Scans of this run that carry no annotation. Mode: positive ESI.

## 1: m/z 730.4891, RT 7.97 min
74.097 <100>, 147.186 <15>, 183.162 <90>, 185.159 <17>, 292.228 <4>, 294.225 <3>, 401.293 <2>, 403.290 <3>

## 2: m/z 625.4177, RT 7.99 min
74.097 <100>, 147.185 <11>, 175.990 <2>, 183.162 <25>, 185.159 <38>, 186.162 <3>, 221.890 <5>, 600.609 <3>

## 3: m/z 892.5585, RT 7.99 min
74.097 <74>, 147.185 <14>, 183.162 <100>, 185.034 <4>, 185.159 <13>, 218.227 <3>, 292.227 <8>, 299.916 <3>, 303.328 <5>, 401.296 <23>, 403.291 <14>

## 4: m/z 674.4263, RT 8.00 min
59.991 <4>, 69.903 <4>, 74.097 <100>, 110.091 <4>, 147.185 <16>, 183.162 <90>, 185.160 <17>, 203.832 <4>, 221.060 <9>, 297.063 <5>, 303.318 <5>, 672.427 <6>

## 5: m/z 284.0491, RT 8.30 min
53.008 <9>, 73.047 <17>, 75.967 <12>, 91.058 <21>, 93.055 <12>, 93.871 <10>, 130.066 <10>, 267.997 <12>, 269.979 <100>, 270.000 <43>, 284.050 <22>

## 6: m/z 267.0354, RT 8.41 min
73.047 <59>, 88.072 <15>, 91.058 <100>, 229.002 <50>, 252.982 <18>, 267.032 <28>

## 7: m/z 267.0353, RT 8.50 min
73.048 <66>, 91.058 <100>, 158.898 <11>, 172.923 <13>, 229.002 <21>, 229.209 <12>, 252.982 <14>, 258.751 <12>, 267.032 <20>

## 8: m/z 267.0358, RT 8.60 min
67.935 <20>, 73.047 <56>, 79.900 <14>, 91.058 <100>, 203.881 <20>, 229.000 <29>, 265.021 <15>

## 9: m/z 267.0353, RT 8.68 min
57.945 <15>, 73.047 <72>, 91.058 <100>, 109.019 <17>, 180.817 <15>, 189.194 <16>, 227.022 <17>, 229.001 <24>, 255.998 <15>, 264.047 <15>, 267.033 <29>

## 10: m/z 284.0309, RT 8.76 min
73.047 <25>, 91.058 <27>, 93.055 <10>, 214.004 <10>, 269.973 <100>

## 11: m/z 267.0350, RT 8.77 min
73.047 <51>, 91.058 <100>, 119.957 <15>, 141.891 <13>, 227.022 <15>, 229.001 <30>, 252.984 <26>, 265.020 <24>

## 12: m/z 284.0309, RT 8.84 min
53.046 <9>, 73.047 <13>, 75.044 <13>, 91.058 <24>, 118.999 <11>, 199.785 <9>, 260.132 <10>, 267.995 <18>, 269.978 <100>, 270.002 <36>, 271.226 <10>, 277.330 <11>

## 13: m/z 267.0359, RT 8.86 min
73.047 <47>, 91.058 <100>, 92.998 <23>, 104.024 <27>, 219.876 <24>, 252.984 <45>

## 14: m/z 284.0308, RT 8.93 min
53.036 <7>, 73.047 <12>, 91.058 <30>, 93.055 <21>, 130.066 <18>, 188.862 <8>, 267.998 <15>, 268.977 <17>, 269.978 <100>, 270.003 <35>

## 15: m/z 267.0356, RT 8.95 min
73.047 <78>, 91.058 <100>, 165.823 <9>, 221.766 <17>, 221.787 <18>, 229.002 <25>, 252.984 <22>, 267.032 <22>

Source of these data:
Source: Bacillus subtilis
Run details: treatment: sulfamethoxazole
Study: ChemProp2-Xenobiotic Metabolism
